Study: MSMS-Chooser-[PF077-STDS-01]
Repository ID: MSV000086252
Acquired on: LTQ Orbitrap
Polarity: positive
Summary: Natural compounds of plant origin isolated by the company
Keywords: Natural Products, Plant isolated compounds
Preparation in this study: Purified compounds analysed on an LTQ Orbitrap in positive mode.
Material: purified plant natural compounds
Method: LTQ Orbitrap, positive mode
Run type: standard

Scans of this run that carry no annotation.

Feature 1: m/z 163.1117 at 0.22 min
mass           norm. int. (%)
-----------------------------
55.9351        5
56.9655        4
57.0706        3
62.0192        3
68.9433        4
84.9601        100
85.0297        3
89.0601        4
90.9482        3
95.0491        3
102.9704       19
118.9674       7
119.9752       9
120.9807       8
132.9584       3
133.0286       8
134.9624       4
135.0439       7
138.9911       3
153.9586       4
155.9745       6
163.1115       3

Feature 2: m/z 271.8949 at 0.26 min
mass           norm. int. (%)
-----------------------------
53.9397        9
61.0113        21
62.0192        65
64.0150        17
70.9424        12
79.0217        17
88.9527        23
103.9218       26
106.9631       9
116.9295       12
121.9322       12
131.9531       15
133.9326       13
134.9401       15
149.9636       70
151.9431       13
181.9531       14
193.9532       99
209.9645       24
211.9636       100
227.9765       18
229.9724       24

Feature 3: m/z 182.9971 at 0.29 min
mass           norm. int. (%)
-----------------------------
61.0113        5
62.0192        39
79.0217        88
102.9994       4
104.9830       5
113.9885       32
115.9812       34
122.9938       87
123.9911       5
132.9245       10
135.0010       5
136.9780       6
143.9902       100
144.9878       6
145.9831       25
148.9559       28
149.9537       4
150.9351       6
152.9954       9
165.9582       4
166.9664       56
167.9648       5

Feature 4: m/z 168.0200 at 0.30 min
mass           norm. int. (%)
-----------------------------
61.0114        20
62.0192        10
62.9906        58
64.9864        4
72.9378        4
78.0139        100
79.0217        35
80.0097        8
90.9481        4
108.0166       29
114.9861       5
123.9915       20
124.9890       3
131.0072       4
134.9199       5
134.9561       38
136.9521       3
138.0183       24
144.9879       24
145.9857       7
150.9511       42
152.9667       26

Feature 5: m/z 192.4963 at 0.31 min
mass           norm. int. (%)
-----------------------------
61.0114        20
62.0192        2
62.9907        2
63.9985        4
72.9376        2
78.0139        6
79.0217        100
80.0251        3
81.0176        2
114.0914       7
120.9405       1
123.0084       2
123.9915       2
134.9198       2
136.9722       3
150.9512       29
167.9539       2
168.9617       23
169.9632       1
179.9361       3
181.9151       2
185.9643       5

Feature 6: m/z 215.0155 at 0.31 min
mass           norm. int. (%)
-----------------------------
61.0113        1
76.9988        1
79.0216        1
86.0039        4
95.0090        2
97.9944        3
107.0000       13
116.0053       100
125.0106       19
137.0017       22
146.0070       71

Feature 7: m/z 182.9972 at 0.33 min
mass           norm. int. (%)
-----------------------------
61.0113        4
62.0192        37
79.0217        84
98.9844        16
102.9991       6
104.9825       5
113.9884       32
115.9812       28
122.9938       83
127.0155       6
132.9245       9
135.0012       4
136.9779       7
143.9902       100
145.9829       19
148.9558       27
149.9539       4
150.9352       6
152.9954       10
165.9588       5
166.9664       52
167.9647       4

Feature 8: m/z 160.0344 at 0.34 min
mass           norm. int. (%)
-----------------------------
61.0113        2
63.0071        2
63.9984        4
65.0018        1
65.9941        4
66.9976        1
79.0217        81
80.0210        23
80.0251        67
81.0175        100
82.0207        68
118.0016       2
123.9915       2
144.9879       2

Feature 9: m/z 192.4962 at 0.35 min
mass           norm. int. (%)
-----------------------------
61.0114        19
62.0191        2
62.9906        2
63.9984        4
78.0141        5
79.0217        100
80.0251        2
81.0177        1
114.0914       14
115.0948       1
123.0086       2
123.9916       2
136.9723       2
138.9512       1
145.9778       2
150.9512       24
152.9308       1
167.9536       1
168.9617       24
169.9641       2
179.9359       2
185.9644       5

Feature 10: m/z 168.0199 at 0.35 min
mass           norm. int. (%)
-----------------------------
61.0114        21
62.0192        8
62.9906        62
64.9864        5
72.9377        5
78.0139        100
79.0217        36
80.0097        8
90.9482        3
108.0166       27
114.9861       5
123.9914       20
131.0069       3
134.9198       5
134.9561       33
136.9522       3
138.0182       24
144.9879       28
145.9857       8
150.9512       42
152.9667       27
153.9930       3

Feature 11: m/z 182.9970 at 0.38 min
mass           norm. int. (%)
-----------------------------
62.0192        36
79.0217        87
98.9844        28
102.9993       8
104.9831       4
105.0370       16
113.9884       36
115.9813       32
116.0050       7
122.9937       96
127.0155       11
132.9245       12
135.0007       4
136.9776       8
143.9902       100
145.9830       24
148.9557       28
149.9546       5
150.9348       5
152.9955       14
165.9583       4
166.9663       57

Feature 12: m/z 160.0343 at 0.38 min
mass           norm. int. (%)
-----------------------------
61.0113        2
63.0071        2
63.9984        4
65.9942        4
79.0217        74
80.0210        21
80.0251        63
81.0175        100
82.0207        63
118.0016       1
123.9913       1

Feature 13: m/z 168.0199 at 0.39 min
mass           norm. int. (%)
-----------------------------
61.0114        21
62.0191        9
62.9906        58
64.9864        4
72.9376        4
78.0139        100
79.0217        37
80.0096        9
90.9480        3
108.0165       34
114.9861       7
123.9915       19
124.9894       4
131.0072       5
134.9199       4
134.9560       33
138.0181       29
144.9879       27
145.9857       9
150.9511       42
152.9666       28
153.9933       3

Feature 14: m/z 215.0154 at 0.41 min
mass           norm. int. (%)
-----------------------------
61.0115        3
86.0040        3
95.0092        3
97.9945        4
107.0000       14
116.0052       100
125.0107       25
137.0016       21
146.0069       75
150.9513       3
152.9465       3
168.9629       2
168.9772       2
210.1530       2

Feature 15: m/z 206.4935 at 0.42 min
mass           norm. int. (%)
-----------------------------
61.0114        13
62.0192        5
62.9906        32
78.0139        100
79.0216        27
80.9514        1
114.9864       4
123.9917       10
125.9895       2
128.1069       5
134.9202       2
134.9561       15
144.9879       64
150.0703       1
150.9512       19
152.9669       13
153.9932       7
155.9908       2
168.9616       14
178.9459       30
196.9566       55
197.9592       3

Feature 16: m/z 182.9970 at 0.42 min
mass           norm. int. (%)
-----------------------------
61.0114        7
62.0192        40
79.0217        100
98.9844        35
102.9990       8
105.0370       25
113.9885       31
115.9813       30
122.9937       99
123.9916       7
127.0155       13
132.9245       9
135.0009       6
136.9779       7
143.9902       97
145.9831       22
148.9558       26
149.9540       6
150.9351       5
152.9954       11
166.9664       60
167.9653       5

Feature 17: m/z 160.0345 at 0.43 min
mass           norm. int. (%)
-----------------------------
61.0114        1
63.0072        1
63.9984        4
65.0018        1
65.9942        4
66.9975        1
79.0217        78
80.0210        22
80.0251        68
81.0175        100
82.0208        67

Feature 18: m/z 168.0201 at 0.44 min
mass           norm. int. (%)
-----------------------------
61.0114        20
62.0192        8
62.9906        58
64.9864        4
72.9377        4
78.0139        100
79.0217        35
80.0097        6
90.9481        4
108.0166       28
114.9861       7
123.9915       17
124.9892       4
131.0070       4
134.9198       4
134.9561       32
138.0182       21
144.9879       26
145.9857       8
150.9512       44
152.9311       3
152.9667       27

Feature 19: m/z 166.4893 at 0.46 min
mass           norm. int. (%)
-----------------------------
61.0114        20
62.0192        23
62.9906        51
78.0139        100
79.0217        60
81.0175        6
114.9863       9
115.9843       6
122.9936       9
123.9915       24
124.9900       19
132.9608       16
134.9198       5
134.9562       9
143.9903       22
144.9879       11
145.9858       14
148.9558       23
150.9513       22
150.9710       16
152.9667       8
153.9592       6

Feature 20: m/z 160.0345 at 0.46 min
mass           norm. int. (%)
-----------------------------
61.0114        2
62.0148        1
63.0072        1
63.9984        4
65.9942        4
79.0218        77
80.0211        22
80.0252        68
81.0175        100
82.0208        68
118.0015       1

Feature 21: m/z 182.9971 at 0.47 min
mass           norm. int. (%)
-----------------------------
62.0192        33
79.0218        86
98.9844        23
102.9989       8
104.9833       7
105.0370       14
113.9886       31
115.9814       20
116.0050       5
122.9938       89
127.0154       9
132.9248       10
136.9786       6
143.9903       100
145.9831       19
148.9560       25
149.9544       4
150.9349       5
152.9955       9
153.0149       4
155.0472       5
166.9665       53

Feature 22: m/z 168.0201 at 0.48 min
mass           norm. int. (%)
-----------------------------
61.0114        18
62.0192        9
62.9906        58
64.9864        4
72.9376        4
78.0139        100
79.0217        37
80.0097        6
81.0175        2
90.9480        3
108.0166       28
114.9861       5
123.9914       17
124.9889       3
131.0070       3
134.9199       5
134.9561       31
138.0182       23
144.9879       26
145.9857       8
150.9511       43
152.9667       27

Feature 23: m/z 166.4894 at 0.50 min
mass           norm. int. (%)
-----------------------------
61.0114        21
62.0192        25
62.9906        57
78.0139        100
79.0217        60
81.0175        7
114.9862       8
115.9843       6
122.9936       11
123.9915       19
124.9895       21
132.9609       19
134.9197       5
134.9561       7
143.9902       20
144.9882       9
145.9858       11
148.9558       30
150.9513       19
150.9712       16
152.9664       7
153.9594       6

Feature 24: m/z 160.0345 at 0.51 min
mass           norm. int. (%)
-----------------------------
61.0114        1
63.0072        1
63.9984        4
64.0104        1
65.0015        1
65.9942        4
79.0218        76
80.0210        24
80.0251        65
81.0175        100
82.0208        69

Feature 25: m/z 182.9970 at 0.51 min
mass           norm. int. (%)
-----------------------------
61.0113        5
62.0192        31
79.0217        70
98.9845        19
102.9991       7
105.0370       9
113.9886       29
115.9813       22
116.0053       5
122.9938       82
127.0153       6
132.9246       10
135.0011       5
136.9784       7
143.9903       100
145.9831       22
148.9560       25
150.9350       6
152.9954       10
165.0028       3
165.9589       4
166.9663       48

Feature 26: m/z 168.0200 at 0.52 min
mass           norm. int. (%)
-----------------------------
61.0114        20
62.0192        8
62.9906        59
64.9863        4
72.9377        4
78.0139        100
79.0217        36
80.0096        7
90.9481        4
108.0166       27
114.9862       7
123.9915       19
124.9890       3
131.0070       4
134.9199       4
134.9561       30
136.9522       3
138.0182       20
144.9879       25
145.9859       9
150.9511       42
152.9667       27

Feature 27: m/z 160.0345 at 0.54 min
mass           norm. int. (%)
-----------------------------
61.0113        1
63.0072        1
63.9984        3
65.9942        4
79.0217        76
80.0211        21
80.0251        67
81.0175        100
82.0208        66
118.0016       1

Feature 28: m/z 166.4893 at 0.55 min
mass           norm. int. (%)
-----------------------------
61.0114        20
62.0192        26
62.9906        57
64.0150        5
78.0139        100
79.0217        62
81.0174        7
88.0762        5
114.9862       7
115.9840       6
122.9937       14
123.9915       18
124.9895       18
132.9608       18
134.9561       5
143.9901       22
144.9878       11
145.9855       10
148.9558       33
150.9511       16
150.9711       21
153.9592       5

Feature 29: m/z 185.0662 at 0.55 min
mass           norm. int. (%)
-----------------------------
61.0114        6
62.0192        27
62.9906        15
65.0062        66
78.0139        44
79.0217        67
81.0175        8
107.0526       100
114.9862       9
115.9842       7
123.9915       25
124.9911       44
133.9970       7
134.9198       5
144.9879       16
145.9863       41
150.9512       12
152.9514       7
153.9594       22
154.9933       37
168.9617       26
170.9608       10

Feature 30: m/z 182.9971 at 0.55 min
mass           norm. int. (%)
-----------------------------
62.0192        48
79.0218        90
98.9846        16
102.9992       9
105.0372       15
113.9885       26
115.9812       34
116.0052       5
122.9938       97
124.9876       5
127.0155       5
132.9246       12
135.0011       6
136.9785       7
143.9902       100
144.9874       5
145.9829       31
148.9558       28
150.9351       8
152.9957       17
165.9587       6
166.9665       60

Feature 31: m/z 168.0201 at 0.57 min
mass           norm. int. (%)
-----------------------------
61.0114        21
62.0192        9
62.9906        63
64.9863        4
72.9377        3
78.0139        100
79.0217        36
80.0097        7
90.9480        3
108.0166       25
114.9861       7
123.9914       18
124.9893       4
131.0068       4
134.9198       4
134.9561       32
136.9520       3
138.0182       17
144.9879       28
145.9857       9
150.9511       43
152.9667       27

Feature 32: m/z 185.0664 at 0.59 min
mass           norm. int. (%)
-----------------------------
61.0114        2
62.0192        7
62.9906        4
65.0062        28
78.0139        13
79.0217        22
81.0175        2
107.0526       100
114.9861       2
115.9843       1
123.9915       7
124.9910       12
133.9969       2
144.9880       4
145.9863       10
150.9512       3
152.9516       2
153.9593       6
154.9932       10
168.9617       6
169.9644       1
170.9610       2

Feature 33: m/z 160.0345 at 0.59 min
mass           norm. int. (%)
-----------------------------
61.0113        1
62.0147        1
63.0073        2
63.9984        4
65.9942        4
79.0217        74
80.0210        21
80.0251        64
81.0175        100
82.0208        66
130.0207       1

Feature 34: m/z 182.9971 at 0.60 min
mass           norm. int. (%)
-----------------------------
61.0114        5
62.0192        46
63.9984        8
79.0218        100
98.9845        15
102.9990       15
104.9828       6
105.0371       10
113.9884       26
115.9812       29
122.9938       88
127.0153       4
132.9246       9
135.0014       6
136.9781       11
143.9903       98
145.9831       22
148.9557       32
150.9348       8
152.9955       11
166.9664       65
168.9621       4

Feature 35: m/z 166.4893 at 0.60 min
mass           norm. int. (%)
-----------------------------
61.0114        21
62.0192        27
62.9906        52
78.0139        100
79.0217        67
81.0174        6
88.0762        5
114.9860       8
122.9940       13
123.9916       21
124.9900       18
132.9609       17
134.9194       7
134.9562       7
143.9902       21
144.9878       10
145.9856       10
148.9558       27
150.9517       17
150.9713       17
152.9663       6
153.9597       7

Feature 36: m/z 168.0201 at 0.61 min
mass           norm. int. (%)
-----------------------------
61.0114        20
62.0192        9
62.9906        60
64.9864        4
72.9377        4
78.0139        100
79.0217        36
80.0097        8
81.0176        3
90.9479        4
108.0166       25
114.9861       6
123.9915       19
131.0071       3
134.9200       5
134.9561       30
138.0182       21
144.9879       30
145.9858       9
150.9512       42
152.9667       25
153.9932       3

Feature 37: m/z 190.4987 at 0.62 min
mass           norm. int. (%)
-----------------------------
56.9656        4
61.0113        15
62.0192        15
79.0217        100
80.0251        2
107.0001       9
108.9977       5
116.0053       39
117.0031       4
118.0027       2
121.0154       5
125.0106       10
130.0209       56
131.0193       4
139.0260       14
140.0238       2
151.0181       4
160.0228       22
161.0206       4
162.9517       4
179.9542       39
180.9657       2

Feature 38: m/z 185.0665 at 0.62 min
mass           norm. int. (%)
-----------------------------
61.0113        4
62.0192        16
62.9906        10
65.0062        24
78.0139        27
79.0217        43
81.0175        5
107.0526       100
114.9861       4
115.9837       4
123.9914       16
124.9911       29
133.9968       7
134.9198       3
144.9878       10
145.9861       23
150.9512       8
152.9516       4
153.9593       14
154.9933       24
168.9617       16
170.9608       6

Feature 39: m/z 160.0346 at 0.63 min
mass           norm. int. (%)
-----------------------------
61.0114        1
62.0148        1
63.0072        1
63.9984        4
65.0018        1
65.9942        4
79.0218        73
80.0210        22
80.0251        66
81.0175        100
82.0208        66
118.0014       1

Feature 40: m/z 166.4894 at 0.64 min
mass           norm. int. (%)
-----------------------------
61.0114        22
62.0192        23
62.9906        62
78.0139        100
79.0217        63
81.0175        8
88.0761        4
114.9862       8
115.9840       4
122.9937       13
123.9914       25
124.9895       23
132.9608       14
134.9562       11
143.9902       22
144.9880       11
145.9861       11
148.9559       26
150.9514       25
150.9710       15
152.9666       10
153.9592       6

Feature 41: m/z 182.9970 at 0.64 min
mass           norm. int. (%)
-----------------------------
61.0114        5
62.0192        39
79.0217        78
98.9843        12
102.9992       9
104.9831       6
105.0370       5
113.9884       32
115.9811       27
116.0054       5
122.9938       80
132.9245       10
135.0012       7
136.9787       6
143.9903       100
145.9829       26
148.9558       26
149.9544       5
150.9351       7
152.9954       7
165.9586       4
166.9665       54

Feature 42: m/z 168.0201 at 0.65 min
mass           norm. int. (%)
-----------------------------
61.0114        20
62.0192        9
62.9906        57
64.9864        4
72.9377        4
78.0139        100
79.0217        34
80.0097        8
81.0174        3
90.9481        3
108.0166       25
114.9861       7
123.9915       17
131.0070       4
134.9198       4
134.9561       28
138.0182       18
144.9879       28
145.9856       9
150.9511       39
152.9309       3
152.9667       27

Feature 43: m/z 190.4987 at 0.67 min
mass           norm. int. (%)
-----------------------------
61.0114        20
62.0192        17
63.9985        3
79.0217        100
80.0252        2
116.0051       8
130.0209       8
160.0228       4
162.9516       3
176.0710       2
179.9543       43
180.9553       3

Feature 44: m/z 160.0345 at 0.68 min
mass           norm. int. (%)
-----------------------------
61.0113        1
62.0147        1
63.0072        1
63.9984        4
65.0018        1
65.9942        4
79.0218        77
80.0210        22
80.0251        65
81.0175        100
82.0208        66
118.0017       1

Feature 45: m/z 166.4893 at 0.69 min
mass           norm. int. (%)
-----------------------------
61.0114        21
62.0192        22
62.9906        51
78.0139        100
79.0218        70
81.0174        8
113.9886       5
114.9862       7
115.9843       6
122.9940       9
123.9916       19
124.9899       24
132.9608       18
134.9562       5
143.9903       21
144.9880       10
145.9857       8
148.9558       28
150.9516       17
150.9713       22
152.9669       6
153.9591       5

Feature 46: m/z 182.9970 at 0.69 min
mass           norm. int. (%)
-----------------------------
61.0114        4
62.0192        31
79.0217        85
98.9844        14
102.9993       10
105.0371       5
106.9766       3
113.9885       32
115.9811       25
116.0054       4
122.9938       91
125.9960       3
127.0152       4
132.9245       8
135.0009       6
136.9780       6
143.9903       100
145.9827       18
148.9557       25
150.9344       3
152.9952       11
166.9665       50

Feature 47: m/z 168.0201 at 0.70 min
mass           norm. int. (%)
-----------------------------
61.0114        19
62.0192        9
62.9906        58
64.9863        4
72.9377        4
78.0139        100
79.0217        36
80.0097        9
90.9480        3
108.0166       24
114.9861       7
123.9915       19
124.9895       3
134.9199       4
134.9561       29
138.0182       16
144.9879       28
145.9857       8
150.9512       42
152.9310       3
152.9667       28
153.9929       3

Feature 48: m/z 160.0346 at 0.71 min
mass           norm. int. (%)
-----------------------------
61.0113        1
62.0147        1
63.0072        1
63.9984        4
65.0018        1
65.9942        5
79.0218        77
80.0210        22
80.0251        65
81.0175        100
82.0208        68
118.0018       1

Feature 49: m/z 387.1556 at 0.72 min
mass           norm. int. (%)
-----------------------------
99.9923        5
108.0812       6
159.1870       6
173.0204       6
182.8481       6
192.9113       9
210.0787       7
210.9208       7
248.9005       15
266.9111       18
308.9018       8
369.1435       9
387.1553       100

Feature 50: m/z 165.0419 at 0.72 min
mass           norm. int. (%)
-----------------------------
56.9655        6
61.0114        3
62.0192        38
63.9984        2
79.0217        100
87.0551        1
105.9801       3
112.9911       1
114.9862       27
116.9092       2
122.9936       2
123.9915       77
131.0014       2
132.9968       2
133.0177       3
134.9197       10
135.0401       9
144.9880       34
150.9512       23
151.0278       3
152.9304       7
153.9935       4

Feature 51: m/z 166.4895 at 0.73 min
mass           norm. int. (%)
-----------------------------
61.0114        19
62.0192        26
62.9907        57
78.0140        100
79.0218        66
81.0173        9
114.9863       9
115.9842       7
122.9940       14
123.9915       26
124.9900       18
132.9610       16
134.9199       6
134.9561       11
143.9902       20
144.9878       9
145.9860       13
148.9558       24
150.9512       24
150.9709       17
152.9661       8
153.9593       6

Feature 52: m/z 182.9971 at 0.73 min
mass           norm. int. (%)
-----------------------------
61.0114        4
62.0193        37
79.0218        96
98.9845        13
102.9992       7
104.9834       5
108.9977       4
113.9886       32
115.9813       39
116.0053       6
122.9938       89
124.9868       5
127.0157       4
132.9247       11
143.9903       100
145.9831       20
148.9563       30
150.9353       4
152.9421       7
152.9955       11
165.9586       5
166.9664       63

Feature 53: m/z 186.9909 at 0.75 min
mass           norm. int. (%)
-----------------------------
61.0114        19
62.0192        8
62.9907        35
78.0140        100
79.0174        9
79.0216        47
80.0097        14
80.0255        7
81.0174        9
107.0523       7
109.0483       11
125.9892       18
126.9879       21
135.9927       9
146.9855       7
147.9840       11
155.9550       16
155.9909       13
156.9564       6
156.9897       35
157.9522       20
172.9574       7

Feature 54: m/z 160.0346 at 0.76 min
mass           norm. int. (%)
-----------------------------
61.0114        1
63.0072        1
63.9984        4
65.9942        4
79.0217        75
80.0210        22
80.0251        65
81.0175        100
82.0208        66
118.0018       1

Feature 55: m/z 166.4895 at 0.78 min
mass           norm. int. (%)
-----------------------------
61.0114        18
62.0192        24
62.9906        50
78.0139        100
79.0217        59
81.0174        8
114.9859       6
115.9844       6
116.0053       5
122.9937       11
123.9915       23
124.9899       20
132.9608       13
134.9562       9
143.9903       20
144.9881       18
145.9859       10
148.9559       21
150.9512       27
150.9709       13
152.9664       9
153.9597       6

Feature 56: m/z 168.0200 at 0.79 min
mass           norm. int. (%)
-----------------------------
61.0113        18
62.0192        9
62.9906        58
64.9864        4
72.9376        4
78.0139        100
79.0216        38
80.0096        8
81.0175        3
90.9479        3
108.0165       28
114.9861       7
123.9914       17
131.0071       3
134.9196       3
134.9560       28
138.0181       21
144.9878       25
145.9856       8
150.9511       40
152.9310       3
152.9666       28

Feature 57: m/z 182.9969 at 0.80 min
mass           norm. int. (%)
-----------------------------
61.0113        4
62.0191        35
79.0217        88
92.0062        5
98.9844        13
102.9992       10
105.0371       11
113.9636       4
113.9885       27
115.9809       21
116.0054       5
122.9938       100
124.9868       6
132.9248       7
136.9786       6
143.9901       99
145.9827       26
148.9554       30
149.9541       5
152.9955       8
166.9663       51
167.9643       5

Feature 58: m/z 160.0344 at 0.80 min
mass           norm. int. (%)
-----------------------------
61.0113        1
63.0070        1
63.9983        3
65.9941        4
79.0216        73
80.0209        22
80.0250        63
81.0174        100
82.0207        65
118.0011       1

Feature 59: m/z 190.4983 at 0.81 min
mass           norm. int. (%)
-----------------------------
61.0114        15
62.0192        14
63.9985        4
79.0217        100
113.1074       4
116.0049       2
130.0194       2
162.9521       4
179.9542       36
180.9589       3

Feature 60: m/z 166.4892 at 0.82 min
mass           norm. int. (%)
-----------------------------
61.0113        18
62.0191        28
62.9906        49
78.0138        100
79.0217        71
81.0173        9
114.9862       7
115.9841       6
122.9937       12
123.9913       22
124.9901       24
132.9606       14
134.9197       5
134.9560       7
143.9902       20
144.9877       10
145.9857       14
148.9557       21
150.9513       19
150.9711       17
152.9665       6
153.9589       10
